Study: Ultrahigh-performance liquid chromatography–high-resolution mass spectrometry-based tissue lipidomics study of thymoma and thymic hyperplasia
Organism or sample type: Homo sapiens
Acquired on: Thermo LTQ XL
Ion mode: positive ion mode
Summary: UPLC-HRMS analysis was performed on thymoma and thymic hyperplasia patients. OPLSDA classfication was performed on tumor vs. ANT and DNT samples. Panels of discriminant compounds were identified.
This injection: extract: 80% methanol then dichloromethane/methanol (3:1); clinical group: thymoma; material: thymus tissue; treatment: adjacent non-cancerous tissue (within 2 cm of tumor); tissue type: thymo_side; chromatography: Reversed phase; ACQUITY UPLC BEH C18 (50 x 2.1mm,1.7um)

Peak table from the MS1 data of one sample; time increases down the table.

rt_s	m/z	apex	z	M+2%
186	304.299	7.9e3	-	-
186	176.106	3.3e3	-	-
187	487.481	4.8e3	-	-
187	510.485	4.2e3	-	-
187	172.152	3.6e3	-	-
188	196.831	7.4e3	-	-
188	484.437	5.5e3	-	-
190	508.454	1.1e4	1	-
190	484.510	4.2e3	-	-
190	484.499	4.1e3	-	-
192	117.138	6.6e4	-	-
192	177.033	6.0e4	-	-
192	167.012	4.6e4	-	-
193	145.169	7.3e4	-	-
193	182.985	1.3e4	-	-
193	151.096	1.3e4	-	-
193	774.561	1.2e4	1	13
194	116.143	3.0e4	-	-
195	104.070	4.9e4	-	-
195	123.091	7.5e3	-	-
195	196.832	6.4e3	-	-
196	350.341	4.8e4	1	-
196	109.075	9.4e3	-	-
196	382.366	7.1e3	1	-
196	642.434	4.7e3	1	-
196	683.532	3.4e3	-	-
197	177.033	5.9e4	-	-
197	427.424	3.6e4	1	-
197	151.061	1.2e4	-	-
197	670.464	6.1e3	-	-
197	399.392	3.5e3	-	-
198	125.986	1.3e4	-	-
198	464.429	8.7e3	1	-
198	166.086	5.8e3	-	-
198	800.576	4.3e3	1	-
199	117.138	7.0e4	-	-
201	468.475	2.6e4	1	-
201	216.195	1.8e4	1	-
201	685.549	1.5e4	-	-
201	143.154	7.2e3	-	-
203	123.055	5.6e4	-	-
203	772.545	7.6e3	-	-
204	130.158	3.9e4	-	-
204	536.501	1.3e4	1	-
204	158.117	5.6e3	-	-
204	196.828	5.4e3	-	-
205	698.496	7.3e3	1	-
206	773.548	3.7e3	-	-
207	117.138	6.9e4	-	-
207	212.149	1.1e4	-	-
207	488.393	8.7e3	1	-
207	615.365	4.4e3	-	-
207	420.403	3.9e3	-	-
207	131.117	3.7e3	-	-
207	171.991	3.4e3	-	-
207	416.358	3.4e3	-	-
208	516.424	2.8e4	1	-
208	660.423	2.4e4	1	-
208	433.366	1.2e4	-	-
210	434.374	6.3e4	1	-
210	415.355	1.8e4	1	-
210	146.117	4.5e3	-	-
210	684.199	3.7e3	-	-
210	239.148	3.5e3	-	-
211	177.033	6.4e4	1	-
211	167.012	4.2e4	-	-
211	547.517	5.8e3	1	-
212	600.553	1.0e4	-	-
212	686.552	7.2e3	1	-
212	610.585	3.6e3	-	-
213	141.113	2.3e4	-	-
213	604.433	7.8e3	1	-
213	196.831	5.9e3	-	-
214	137.045	4.8e4	-	-
214	150.112	7.7e3	-	-
215	115.122	2.8e4	1	-
215	601.557	3.6e3	-	-
216	113.107	2.4e4	-	-
216	798.561	4.9e3	-	-
217	111.091	2.3e4	-	-
217	508.433	5.3e3	1	-
219	462.392	9.4e3	1	-
220	144.981	4.9e3	-	-
220	417.334	3.6e3	-	-
222	177.033	6.0e4	-	-
222	113.070	8.3e3	-	-
222	652.512	5.4e3	1	-
222	218.211	3.5e3	-	-
223	117.138	7.3e4	-	-
223	121.122	6.2e4	-	-
223	612.161	2.0e4	1	20
223	187.126	6.6e3	-	-
223	196.834	6.3e3	-	-
223	758.218	4.5e3	-	-
223	198.724	3.9e3	-	-
223	143.081	3.6e3	-	-
224	134.986	4.4e3	-	-
225	498.486	4.6e4	1	3
225	231.116	4.6e3	-	-
226	196.831	5.9e3	-	-
226	664.600	5.9e3	1	-
226	115.086	4.1e3	-	-
226	533.501	3.7e3	-	-
227	552.194	7.2e3	1	-
229	116.106	1.0e4	-	-
230	195.122	2.2e4	-	-
230	460.267	1.0e4	-	-
231	126.054	1.5e4	-	-
231	152.070	3.3e3	-	-
232	125.107	2.7e4	-	-
233	240.180	6.6e3	-	-
233	541.433	3.5e3	-	-
234	324.216	3.9e4	-	-
234	374.361	7.3e3	-	-
235	123.055	5.8e4	-	-
236	112.075	5.9e3	-	-
236	220.039	3.7e3	-	-
239	139.049	4.7e3	-	-
240	177.033	6.8e4	-	-
240	104.106	2.6e4	-	-
241	683.533	9.4e3	1	-
241	196.835	6.1e3	-	-
241	180.101	5.1e3	-	-
241	531.348	5.0e3	1	-
241	414.429	3.8e3	-	-
241	638.475	3.7e3	1	-
242	431.382	3.5e3	-	-
243	798.561	4.4e3	-	-
244	358.367	3.4e4	1	-
244	116.081	8.4e3	-	-
244	726.528	5.6e3	1	-
245	429.404	6.9e4	1	-
245	530.345	2.0e4	-	-
245	600.553	9.3e3	1	-
245	402.392	4.7e3	-	-
245	325.219	4.4e3	-	-
245	416.371	3.5e3	-	-
248	114.054	3.9e3	-	-
249	776.229	4.1e3	1	-
249	188.127	3.6e3	-	-
250	547.518	5.0e4	1	6
250	624.601	3.5e4	1	6
252	469.363	2.3e4	1	-
253	492.439	6.8e4	1	3
253	893.755	1.1e4	1	25
253	556.549	9.2e3	1	-
254	447.382	6.2e4	-	-
254	915.737	1.4e4	1	26
254	464.407	5.8e3	1	-
257	453.332	9.9e3	1	-
257	517.426	5.0e3	-	-
257	582.542	4.9e3	-	-
257	774.560	4.3e3	-	-
257	560.407	4.1e3	-	-
257	470.418	3.7e3	-	-
257	502.423	3.4e3	-	-
258	504.439	1.7e4	1	-
258	388.340	3.5e3	-	-
259	413.264	3.9e3	-	-
259	492.403	3.5e3	-	-
262	145.169	7.2e4	-	-
263	802.592	1.3e4	1	-
263	942.845	8.0e3	1	-
263	592.575	5.9e3	-	-
264	198.726	4.3e3	-	-
265	512.477	5.7e4	-	-
265	512.547	3.2e4	1	-
265	512.457	2.9e4	-	-
265	250.971	3.7e3	-	-
266	512.555	2.7e4	1	-
266	512.444	2.1e4	-	-
266	512.435	1.7e4	1	-
266	512.592	1.3e4	1	-
266	556.507	8.5e3	-	-
266	513.662	4.8e3	-	-
266	801.580	3.6e3	-	-
266	315.368	3.5e3	-	-
267	128.127	2.0e4	-	-
267	196.832	1.6e4	-	-
267	128.378	8.8e3	-	-
267	256.175	8.5e3	-	-
267	198.723	6.7e3	-	-
267	513.611	5.7e3	3	-
267	513.720	5.6e3	-	-
267	198.721	5.5e3	-	-
267	512.257	4.9e3	-	-
267	513.709	3.9e3	-	-
267	515.888	3.3e3	-	-
268	612.534	1.2e4	1	-
268	513.557	9.4e3	-	-
268	513.852	8.1e3	-	-
268	528.532	6.7e3	1	-
268	513.588	6.6e3	-	-
268	534.482	6.6e3	-	-
268	128.252	6.5e3	-	-
268	794.876	4.8e3	-	-
268	512.828	4.1e3	-	-
268	512.238	4.1e3	-	-
268	509.151	3.8e3	-	-
268	618.122	3.8e3	-	-
